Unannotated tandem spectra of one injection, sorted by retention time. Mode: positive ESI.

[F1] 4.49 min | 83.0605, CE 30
56.0499:2;83.0605:100

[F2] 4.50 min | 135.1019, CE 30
67.6990:76;73.0652:100;79.6388:65;88.0475:70

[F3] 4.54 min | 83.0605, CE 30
56.0498:2;83.0605:100

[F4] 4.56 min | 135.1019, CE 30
64.8364:53;71.2770:56;73.0651:100;87.1372:54;107.7595:55;132.9546:64

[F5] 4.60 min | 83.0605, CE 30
56.0499:2;83.0605:100

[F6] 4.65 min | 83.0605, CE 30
56.0499:2;83.0605:100

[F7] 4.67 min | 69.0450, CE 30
69.0449:100

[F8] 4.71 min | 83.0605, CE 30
56.0499:2;83.0605:100

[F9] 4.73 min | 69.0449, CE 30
69.0449:100

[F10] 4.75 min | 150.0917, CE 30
150.0272:1;150.0917:100;150.1289:2

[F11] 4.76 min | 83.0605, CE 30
56.0499:2;83.0605:100

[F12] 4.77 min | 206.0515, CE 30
163.0327:2;164.0407:36;165.0247:5;197.1750:1;206.0514:100

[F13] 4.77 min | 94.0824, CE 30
53.0391:82;67.0545:100;79.0418:83

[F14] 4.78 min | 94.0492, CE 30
53.0391:94;67.0545:100;79.0418:72

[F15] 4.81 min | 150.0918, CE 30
91.0696:1;150.0918:100

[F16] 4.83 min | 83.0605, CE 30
56.0499:2;83.0605:100

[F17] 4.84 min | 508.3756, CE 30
59.0607:100

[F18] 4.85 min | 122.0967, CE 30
79.0543:1;122.0967:100

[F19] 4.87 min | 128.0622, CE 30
63.6415:1;81.8609:1;82.8493:1;128.0624:100

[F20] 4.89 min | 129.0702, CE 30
59.1864:2;65.3185:2;67.1646:3;75.4248:2;77.3999:2;83.8916:2;120.2675:2;121.6183:2;129.0705:100

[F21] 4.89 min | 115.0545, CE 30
61.4476:2;70.5907:2;72.0809:2;79.8337:2;85.5003:2;115.0546:100

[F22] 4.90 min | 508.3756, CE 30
59.0607:100

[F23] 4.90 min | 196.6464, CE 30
67.0544:48;81.0701:100;84.0447:97;95.0857:88;178.1595:45

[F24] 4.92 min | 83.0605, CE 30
56.0500:2;83.0606:100

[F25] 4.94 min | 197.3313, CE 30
84.0445:100;95.0857:84;155.0857:98

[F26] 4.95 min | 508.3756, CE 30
59.0607:100

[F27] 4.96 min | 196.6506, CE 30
81.0700:87;84.0444:100;95.0858:74

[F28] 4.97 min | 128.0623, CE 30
50.8011:1;73.8707:1;128.0624:100

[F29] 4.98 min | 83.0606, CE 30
56.0499:2;83.0606:100

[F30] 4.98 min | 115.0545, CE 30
53.8204:2;81.5352:3;115.0546:100

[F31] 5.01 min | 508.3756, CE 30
59.0607:100

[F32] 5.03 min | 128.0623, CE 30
82.0653:5;92.9290:6;128.0623:100

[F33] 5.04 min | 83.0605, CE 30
56.0499:2;83.0605:100

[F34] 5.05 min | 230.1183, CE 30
215.0948:4;230.1182:100

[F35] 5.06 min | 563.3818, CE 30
114.0665:100

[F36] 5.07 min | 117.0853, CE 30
75.0634:2;89.0903:10;107.1010:2;117.0853:100

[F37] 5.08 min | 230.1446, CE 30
114.0665:99;117.0853:100;215.0950:2;230.1413:5

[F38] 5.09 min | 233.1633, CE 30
117.0652:1;117.0853:100

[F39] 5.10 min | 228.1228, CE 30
95.0856:2;109.1014:1;114.0665:100;115.0704:72;141.0009:1;175.1482:2;200.1084:1

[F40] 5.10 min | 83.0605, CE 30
56.0498:2;83.0605:100

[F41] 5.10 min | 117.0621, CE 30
75.0634:14;89.0903:100;107.1010:14

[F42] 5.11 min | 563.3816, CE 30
86.0715:1;114.0664:100

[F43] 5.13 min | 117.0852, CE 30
75.0632:2;87.8917:1;89.0902:10;91.0226:1;107.1006:1;117.0853:100

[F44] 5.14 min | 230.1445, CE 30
114.0665:97;117.0852:100;215.0933:2;230.1414:9

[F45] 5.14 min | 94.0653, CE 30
93.0572:1;94.0402:2;94.0654:100

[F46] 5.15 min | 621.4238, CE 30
114.0664:100

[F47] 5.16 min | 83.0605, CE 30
56.0499:2;83.0605:100

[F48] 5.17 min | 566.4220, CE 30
59.0607:100;117.0853:49;566.4151:2

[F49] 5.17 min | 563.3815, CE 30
114.0664:100

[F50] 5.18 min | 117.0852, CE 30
75.0633:1;89.0902:11;107.1009:2;117.0852:100

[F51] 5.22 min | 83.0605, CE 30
56.0499:2;83.0605:100

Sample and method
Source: Homo sapiens
MS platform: Thermo Q Exactive Plus Orbitrap
Run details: method: HILIC, positive mode; time: time point 16; material: jejunum lumen supernatant; factor: Time point 16
Dataset: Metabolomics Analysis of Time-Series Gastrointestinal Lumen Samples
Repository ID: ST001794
